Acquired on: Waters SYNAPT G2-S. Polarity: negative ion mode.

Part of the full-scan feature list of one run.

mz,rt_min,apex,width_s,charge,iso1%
101.941,1.51,3.2e2,28,-,-
164.956,1.51,2.4e2,28,-,-
146.961,1.57,2.9e2,32,-,-
162.893,1.57,2.4e2,36,-,-
342.079,1.57,2.0e2,33,-,-
130.966,1.65,6.3e2,45,-,-
248.959,1.65,5.9e2,20,-,-
155.035,1.65,5.9e2,25,-,-
254.914,1.65,4.4e2,43,-,-
383.114,1.65,3.8e2,15,-,-
207.931,1.65,2.2e2,32,-,-
273.056,1.71,7.1e2,20,-,-
239.901,1.71,5.6e2,33,-,-
123.008,1.71,3.9e2,28,-,-
101.024,1.93,7.9e2,17,-,-
219.123,2.04,7.1e2,15,-,-
179.057,2.04,6.9e2,32,-,-
169.050,2.04,6.9e2,32,-,-
387.087,2.04,6.7e2,25,-,-
225.074,2.04,6.3e2,29,-,-
433.165,2.12,5.8e2,25,-,-
389.140,2.26,7.2e2,37,-,-
241.071,2.26,6.7e2,29,-,-
305.121,2.32,8.1e2,29,-,-
435.181,2.32,6.0e2,32,-,-
329.157,2.32,5.5e2,20,-,-
537.150,2.40,5.3e2,29,-,-
373.145,2.40,4.9e2,65,-,-
419.149,2.46,8.1e2,45,-,-
213.075,2.46,7.1e2,40,-,-
421.201,2.60,8.2e2,37,-,-
289.162,2.60,5.5e2,37,-,-
420.072,2.60,4.4e2,25,-,-
183.102,2.66,7.6e2,52,-,-
487.171,2.66,6.7e2,37,-,-
164.071,2.66,4.9e2,20,-,-
420.189,2.66,4.8e2,29,-,-
447.180,2.66,4.7e2,25,-,-
443.184,2.74,7.8e2,57,-,-
467.146,2.80,8.1e2,40,-,-
227.127,2.80,6.7e2,48,-,-
111.081,2.94,2.9e2,17,-,-
221.077,2.99,6.6e2,45,-,-
360.132,2.99,5.6e2,48,-,-
231.122,3.07,8.0e2,53,-,-
411.121,3.07,7.2e2,45,-,-
319.135,3.07,7.0e2,28,-,-
465.124,3.07,4.5e2,21,-,-
225.111,3.07,4.4e2,40,-,-
333.187,3.07,4.2e2,33,-,-
455.146,3.13,6.3e2,20,-,-
315.177,3.13,5.3e2,33,-,-
431.186,3.13,4.8e2,88,-,-
331.087,3.21,6.0e2,23,-,-
443.149,3.21,4.8e2,41,-,-
186.929,3.21,4.4e2,73,-,-
425.175,3.27,6.4e2,16,-,-
346.128,3.27,5.4e2,25,-,-
427.156,3.27,4.6e2,25,-,-
254.914,3.27,2.4e2,41,-,-
419.087,3.27,2.3e2,23,-,-
333.061,3.27,2.1e2,32,-,-
575.124,3.35,8.0e2,15,-,-
493.162,3.35,6.1e2,28,-,-
332.114,3.35,5.2e2,36,-,-
497.110,3.35,3.1e2,36,-,-
229.106,3.41,3.5e2,36,-,-
407.223,3.41,1.7e2,20,-,-
617.093,3.46,4.2e2,64,-,-
215.128,3.46,3.9e2,20,-,-
313.162,3.46,3.9e2,25,-,-
283.116,3.54,8.0e2,20,-,-
275.022,3.54,4.5e2,36,-,-
185.117,3.54,4.0e2,68,-,-
330.001,3.54,3.1e2,20,-,-
251.089,3.54,2.9e2,28,-,-
443.859,3.54,1.8e2,28,-,-
425.174,3.60,5.2e2,16,-,-
415.154,3.60,4.5e2,53,-,-
441.130,3.60,4.1e2,40,-,-
102.957,3.60,3.9e2,48,-,-
457.163,3.60,3.1e2,40,-,-
131.036,3.60,3.1e2,20,-,-
297.168,3.60,2.7e2,28,-,-
190.927,3.60,2.3e2,56,-,-
186.939,3.60,2.2e2,43,-,-
373.091,3.68,8.1e2,21,-,-
545.250,3.68,3.7e2,25,-,-
158.979,3.68,3.4e2,36,-,-
451.116,3.74,4.6e2,68,-,-
245.894,3.74,2.2e2,51,-,-
389.177,3.74,1.8e2,48,-,-
375.161,3.82,7.4e2,28,-,-
453.132,3.82,5.7e2,33,-,-
254.924,3.82,4.6e2,107,-,-
453.153,3.82,3.7e2,20,-,-
417.170,3.82,2.2e2,60,-,-
375.871,3.82,1.9e2,35,-,-
399.121,3.87,6.3e2,16,-,-
253.104,3.87,6.2e2,16,-,-
